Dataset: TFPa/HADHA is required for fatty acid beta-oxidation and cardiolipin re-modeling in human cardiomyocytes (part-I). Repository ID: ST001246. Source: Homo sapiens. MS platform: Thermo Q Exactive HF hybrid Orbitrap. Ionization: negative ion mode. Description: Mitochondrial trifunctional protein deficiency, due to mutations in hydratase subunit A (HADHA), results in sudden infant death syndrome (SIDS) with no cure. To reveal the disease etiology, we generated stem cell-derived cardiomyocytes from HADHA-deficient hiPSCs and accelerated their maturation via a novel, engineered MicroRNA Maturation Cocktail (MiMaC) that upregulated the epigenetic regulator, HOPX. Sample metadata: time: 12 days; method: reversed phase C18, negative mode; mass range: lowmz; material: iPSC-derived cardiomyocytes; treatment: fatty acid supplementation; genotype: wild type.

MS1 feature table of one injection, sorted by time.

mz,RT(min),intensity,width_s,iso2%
111.019,3.99,1.3e5,2,-
331.267,4.00,1.4e5,3,-
122.968,4.00,1.3e5,5,-
434.338,4.02,1.9e5,6,-
344.135,4.02,9.3e5,12,-
782.499,4.02,6.6e5,3,-
983.461,4.02,5.3e5,3,27
220.884,4.02,5.1e5,3,-
493.359,4.02,3.9e5,8,-
951.523,4.02,3.6e5,4,-
220.891,4.02,2.6e5,3,-
221.135,4.02,2.4e5,3,-
135.035,4.02,1.9e5,45,-
1047.539,4.02,1.8e5,2,-
941.493,4.02,1.7e5,4,-
915.523,4.02,1.7e5,4,-
672.416,4.02,1.7e5,2,-
339.200,4.02,1.6e5,8,-
525.453,4.02,1.6e5,3,-
658.400,4.02,1.4e5,5,-
297.243,4.02,1.3e5,2,-
732.484,4.02,1.2e5,3,-
304.249,4.03,2.0e5,5,-
212.097,4.03,1.6e5,13,-
208.351,4.03,1.5e5,5,-
592.435,4.04,2.9e5,3,-
212.928,4.04,1.7e5,4,-
383.175,4.04,1.4e5,3,-
215.009,4.04,1.3e5,5,-
799.541,4.05,8.5e5,4,-
212.090,4.05,4.2e5,95,-
325.311,4.05,3.6e5,2,-
897.460,4.05,2.3e5,3,-
114.935,4.05,2.2e5,5,-
158.938,4.05,1.3e5,7,-
508.376,4.05,1.2e5,6,-
369.159,4.05,1.2e5,4,-
733.551,4.05,4.0e5,3,-
212.048,4.05,1.3e5,5,-
770.536,4.05,1.2e5,2,-
212.131,4.06,8.2e5,17,-
719.536,4.06,1.5e5,2,-
144.019,4.06,1.2e5,3,-
165.040,4.07,9.2e5,3,-
223.028,4.07,4.3e5,3,-
313.079,4.07,2.9e5,3,-
803.198,4.07,2.5e5,3,48
345.316,4.08,1.3e5,7,-
241.056,4.08,1.3e5,2,-
758.499,4.08,7.0e5,5,17
808.514,4.08,4.9e5,5,14
240.059,4.08,1.8e5,3,-
941.539,4.09,4.1e5,3,21
114.935,4.09,2.3e5,4,-
212.099,4.09,1.4e5,5,-
719.488,4.09,1.3e5,4,-
917.494,4.09,1.2e5,2,-
212.019,4.10,7.5e5,8,-
721.504,4.10,4.0e5,3,-
211.227,4.10,1.9e5,6,-
212.925,4.10,1.8e5,8,-
909.551,4.11,8.8e5,4,17
769.504,4.11,5.5e5,3,-
847.550,4.11,1.9e5,4,-
873.567,4.11,1.7e5,3,-
208.353,4.11,1.4e5,8,-
212.128,4.11,5.8e5,5,-
795.519,4.12,2.2e5,5,-
481.331,4.12,1.7e5,6,-
675.391,4.12,1.7e5,3,-
508.350,4.13,2.3e5,12,-
648.371,4.13,1.2e5,6,-
127.000,4.14,8.6e5,3,-
784.515,4.14,5.1e5,5,17
116.024,4.14,2.5e5,37,-
122.035,4.14,2.2e5,13,-
735.523,4.14,1.6e5,3,-
745.551,4.15,6.1e5,3,-
827.556,4.15,1.3e5,3,-
829.523,4.15,2.0e5,3,-
905.555,4.15,1.5e5,3,-
108.019,4.15,1.4e5,6,-
134.893,4.16,6.9e5,3,-
736.515,4.16,3.7e5,3,-
114.935,4.16,2.5e5,2,-
136.891,4.16,2.4e5,2,-
508.376,4.16,1.6e5,4,-
359.153,4.16,1.5e5,7,-
171.102,4.16,1.3e5,10,-
128.034,4.16,1.2e5,7,-
146.035,4.16,1.2e5,11,-
115.075,4.17,1.3e5,9,-
501.380,4.18,4.7e5,3,-
227.201,4.18,3.3e5,7,-
199.170,4.18,2.6e5,3,-
420.323,4.18,1.7e5,3,-
157.970,4.18,1.6e5,3,-
294.179,4.18,1.6e5,2,-
303.233,4.18,1.4e5,15,-
473.283,4.18,1.2e5,5,-
445.354,4.18,1.2e5,6,-
394.263,4.18,8.5e5,4,-
930.353,4.18,7.6e5,3,18
433.335,4.18,7.4e5,4,-
115.919,4.18,6.8e5,21,-
139.006,4.18,5.2e5,8,-
331.267,4.18,4.0e5,3,-
202.987,4.18,3.9e5,6,-
112.984,4.18,3.5e5,9,-
657.203,4.18,3.2e5,2,-
325.184,4.18,3.0e5,3,-
766.504,4.18,2.8e5,5,-
867.540,4.18,2.6e5,4,-
119.946,4.18,2.5e5,2,-
393.295,4.18,2.5e5,4,-
141.052,4.18,2.3e5,2,-
393.285,4.18,2.3e5,15,-
451.416,4.18,2.1e5,2,-
103.043,4.18,2.1e5,2,-
414.169,4.18,2.0e5,1,-
417.322,4.18,1.8e5,4,-
188.971,4.18,1.8e5,3,-
383.174,4.18,1.6e5,4,-
672.416,4.18,1.6e5,4,-
269.212,4.18,1.5e5,4,-
586.327,4.18,1.4e5,5,-
389.291,4.18,1.4e5,5,-
379.269,4.18,1.3e5,5,-
103.155,4.18,1.2e5,2,-
143.990,4.18,1.2e5,2,-
843.540,4.19,8.7e5,4,15
871.535,4.19,3.9e5,3,-
772.521,4.19,2.2e5,6,-
171.138,4.19,1.3e5,7,-
215.899,4.21,1.5e5,7,-
208.350,4.21,1.4e5,11,-
134.893,4.22,8.2e5,1,-
445.369,4.22,4.1e5,3,-
212.135,4.22,3.7e5,2,-
446.374,4.22,2.2e5,4,-
451.310,4.22,1.2e5,9,-
1179.738,4.23,8.9e5,3,29
873.460,4.23,6.2e5,3,24
771.519,4.23,3.7e5,5,-
849.567,4.23,1.5e5,3,-
855.538,4.24,6.7e5,4,7
841.523,4.24,3.2e5,3,-
193.384,4.24,3.2e5,4,-
193.389,4.24,1.8e5,3,-
792.519,4.24,1.7e5,4,-
193.635,4.24,1.4e5,3,-
415.307,4.24,1.3e5,2,-
345.138,4.24,1.3e5,5,-
831.493,4.25,2.1e5,3,-
212.015,4.25,6.4e5,6,-
136.891,4.25,3.1e5,4,-
786.530,4.25,2.8e5,3,-
121.028,4.25,1.5e5,3,-
937.542,4.25,1.5e5,3,-
858.513,4.25,1.3e5,3,-
212.100,4.25,1.3e5,5,-
144.019,4.26,1.2e5,2,-
481.331,4.27,1.5e5,6,-
211.230,4.27,1.4e5,4,-
212.924,4.27,1.4e5,2,-
212.927,4.28,2.0e5,11,-
212.097,4.28,1.5e5,6,-
880.535,4.28,1.2e5,3,-
798.531,4.28,5.4e5,4,-
132.056,4.28,3.2e5,18,-
417.338,4.28,2.2e5,3,-
788.503,4.28,1.3e5,3,-
212.134,4.29,5.5e5,4,-
762.530,4.29,3.4e5,5,-
146.965,4.31,4.8e5,6,-
967.555,4.31,2.7e5,4,-
136.891,4.31,2.0e5,3,-
122.035,4.31,1.9e5,7,-
888.563,4.31,1.5e5,5,-
146.024,4.31,1.2e5,6,-
136.050,4.31,1.3e5,6,-
395.266,4.31,1.2e5,8,-
891.523,4.32,2.8e5,3,-
215.897,4.33,1.5e5,15,-
733.552,4.33,1.4e5,3,-
747.567,4.34,5.0e5,4,-
508.350,4.34,1.9e5,12,-
909.551,4.34,1.7e5,4,-
114.935,4.35,2.7e5,13,-
675.390,4.35,1.6e5,4,-
116.933,4.35,1.6e5,8,-
642.379,4.35,1.4e5,4,-
823.551,4.35,1.3e5,4,-
888.576,4.37,2.3e5,2,-
212.099,4.37,1.5e5,6,-
461.364,4.37,1.2e5,5,-
917.539,4.37,4.0e5,3,-
521.385,4.37,2.5e5,6,-
734.499,4.37,2.5e5,3,-
212.927,4.37,1.7e5,12,-
